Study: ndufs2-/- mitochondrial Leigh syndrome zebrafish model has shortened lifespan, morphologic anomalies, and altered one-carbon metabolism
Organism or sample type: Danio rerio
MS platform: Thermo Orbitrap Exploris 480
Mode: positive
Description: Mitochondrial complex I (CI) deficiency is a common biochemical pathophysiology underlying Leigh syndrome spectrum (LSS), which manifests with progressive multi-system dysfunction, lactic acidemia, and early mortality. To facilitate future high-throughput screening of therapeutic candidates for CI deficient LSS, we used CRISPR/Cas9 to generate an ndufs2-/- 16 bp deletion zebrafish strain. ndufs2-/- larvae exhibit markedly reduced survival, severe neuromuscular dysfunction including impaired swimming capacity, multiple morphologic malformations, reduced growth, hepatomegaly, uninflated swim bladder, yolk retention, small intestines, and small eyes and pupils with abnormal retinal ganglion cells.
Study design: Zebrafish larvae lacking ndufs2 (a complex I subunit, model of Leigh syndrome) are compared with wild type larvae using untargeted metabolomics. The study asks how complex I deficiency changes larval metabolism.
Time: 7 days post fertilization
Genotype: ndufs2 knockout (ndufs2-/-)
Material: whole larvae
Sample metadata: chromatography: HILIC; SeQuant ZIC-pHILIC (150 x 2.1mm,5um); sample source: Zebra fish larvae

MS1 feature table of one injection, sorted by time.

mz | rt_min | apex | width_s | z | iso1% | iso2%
277.133 | 8.49 | 2.6e5 | 10 | - | - | -
233.114 | 8.49 | 1.7e5 | 7 | - | - | -
273.120 | 8.49 | 1.5e5 | 9 | - | - | -
140.002 | 8.49 | 1.4e5 | 17 | - | - | -
210.044 | 8.49 | 1.3e5 | 6 | - | - | -
228.233 | 8.49 | 1.1e5 | 9 | - | - | -
277.135 | 8.52 | 8.6e5 | 6 | - | - | -
281.111 | 8.52 | 7.4e5 | 7 | - | - | -
321.104 | 8.52 | 5.6e5 | 7 | - | - | -
275.172 | 8.52 | 5.4e5 | 10 | - | - | -
260.054 | 8.52 | 5.2e5 | 10 | - | - | -
268.133 | 8.52 | 4.6e5 | 27 | - | - | -
337.078 | 8.52 | 3.6e5 | 10 | - | - | -
385.119 | 8.52 | 3.3e5 | 9 | - | - | -
960.576 | 8.52 | 3.2e5 | 9 | - | - | -
244.166 | 8.52 | 2.3e5 | 9 | - | - | -
297.085 | 8.52 | 2.2e5 | 6 | - | - | -
958.077 | 8.52 | 2.2e5 | 7 | 3 | 117 | -
261.156 | 8.52 | 2.1e5 | 7 | - | - | -
959.577 | 8.52 | 7.7e4 | 7 | - | - | -
243.075 | 8.54 | 1.1e6 | 10 | - | - | -
460.207 | 8.54 | 3.3e5 | 7 | - | - | -
335.193 | 8.54 | 2.9e5 | 6 | - | - | -
232.119 | 8.54 | 2.4e5 | 9 | - | - | -
1176.582 | 8.54 | 2.3e5 | 14 | - | - | -
1175.831 | 8.54 | 2.1e5 | 11 | - | - | -
234.145 | 8.54 | 1.6e5 | 7 | - | - | -
191.067 | 8.54 | 1.6e5 | 7 | - | - | -
213.124 | 8.57 | 9.8e5 | 11 | - | - | -
231.134 | 8.57 | 7.6e5 | 9 | - | - | -
888.459 | 8.57 | 6.0e5 | 17 | - | - | -
325.093 | 8.57 | 4.1e5 | 9 | - | - | -
195.113 | 8.57 | 3.5e5 | 9 | - | - | -
418.160 | 8.57 | 2.8e5 | 6 | - | - | -
430.194 | 8.57 | 1.9e5 | 10 | - | - | -
333.170 | 8.57 | 1.9e5 | 11 | - | - | -
338.145 | 8.57 | 1.7e5 | 13 | - | - | -
130.087 | 8.57 | 1.6e5 | 16 | - | - | -
168.102 | 8.57 | 1.3e5 | 6 | - | - | -
190.108 | 8.57 | 1.3e5 | 16 | - | - | -
248.033 | 8.57 | 1.2e5 | 9 | - | - | -
384.116 | 8.59 | 1.7e6 | 13 | - | - | -
164.009 | 8.59 | 1.3e6 | 9 | - | - | -
250.094 | 8.59 | 7.2e5 | 9 | - | - | -
235.093 | 8.59 | 6.7e5 | 9 | - | - | -
768.124 | 8.59 | 6.1e5 | 11 | - | - | -
424.066 | 8.59 | 5.5e5 | 6 | - | - | -
214.108 | 8.59 | 3.8e5 | 10 | - | - | -
213.054 | 8.59 | 3.7e5 | 10 | - | - | -
305.028 | 8.59 | 3.7e5 | 6 | - | - | -
298.097 | 8.59 | 3.2e5 | 7 | - | - | -
559.179 | 8.59 | 2.9e5 | 6 | - | - | -
179.983 | 8.59 | 2.8e5 | 7 | - | - | -
302.064 | 8.59 | 2.8e5 | 9 | - | - | -
257.161 | 8.59 | 2.7e5 | 7 | - | - | -
887.109 | 8.59 | 2.4e5 | 14 | - | - | -
314.041 | 8.61 | 7.7e5 | 6 | - | - | -
98.984 | 8.61 | 6.3e5 | 7 | - | - | -
284.054 | 8.61 | 5.1e5 | 10 | - | - | -
239.070 | 8.61 | 4.3e5 | 9 | - | - | -
1050.178 | 8.61 | 4.3e5 | 19 | - | - | -
220.004 | 8.61 | 3.9e5 | 6 | - | - | -
1156.292 | 8.61 | 3.7e5 | 4 | - | - | -
262.104 | 8.61 | 2.9e5 | 24 | - | - | -
208.170 | 8.61 | 2.6e5 | 64 | - | - | -
202.048 | 8.64 | 1.8e6 | 9 | - | - | -
488.176 | 8.64 | 1.0e6 | 7 | - | - | -
252.073 | 8.64 | 1.0e6 | 11 | - | - | -
887.919 | 8.64 | 9.4e5 | 31 | - | - | -
962.664 | 8.64 | 5.2e5 | 16 | - | - | -
271.093 | 8.64 | 5.1e5 | 11 | - | - | -
375.045 | 8.64 | 4.5e5 | 14 | - | - | -
560.080 | 8.64 | 3.9e5 | 7 | - | - | -
1145.182 | 8.64 | 2.6e5 | 19 | - | - | -
888.227 | 8.66 | 1.5e6 | 17 | - | - | -
413.084 | 8.66 | 7.0e5 | 9 | - | - | -
705.119 | 8.66 | 6.4e5 | 6 | - | - | -
384.058 | 8.66 | 4.5e5 | 7 | - | - | -
282.109 | 8.66 | 3.5e5 | 6 | - | - | -
1068.179 | 8.66 | 3.4e5 | 11 | - | - | -
986.172 | 8.68 | 1.9e6 | 7 | - | - | -
1068.543 | 8.68 | 1.8e6 | 9 | - | - | -
250.000 | 8.68 | 1.8e6 | 19 | - | - | -
979.582 | 8.68 | 1.0e6 | 10 | - | - | -
176.056 | 8.68 | 1.0e6 | 9 | - | - | -
1068.999 | 8.68 | 6.3e5 | 9 | - | - | -
231.989 | 8.68 | 6.0e5 | 16 | - | - | -
1045.630 | 8.68 | 5.7e5 | 14 | - | - | -
1153.692 | 8.68 | 4.2e5 | 23 | - | - | -
1069.091 | 8.68 | 4.0e5 | 11 | - | - | -
887.443 | 8.68 | 3.9e5 | 24 | - | - | -
1150.197 | 8.68 | 3.5e5 | 10 | - | - | -
1047.992 | 8.68 | 3.4e5 | 10 | - | - | -
1044.352 | 8.68 | 2.7e5 | 14 | - | - | -
881.151 | 8.68 | 2.7e5 | 11 | - | - | -
1045.720 | 8.68 | 2.5e5 | 10 | - | - | -
172.153 | 8.68 | 2.2e5 | 34 | - | - | -
1041.168 | 8.68 | 2.2e5 | 10 | - | - | -
290.021 | 8.71 | 1.8e6 | 11 | - | - | -
915.662 | 8.71 | 1.2e6 | 7 | - | - | -
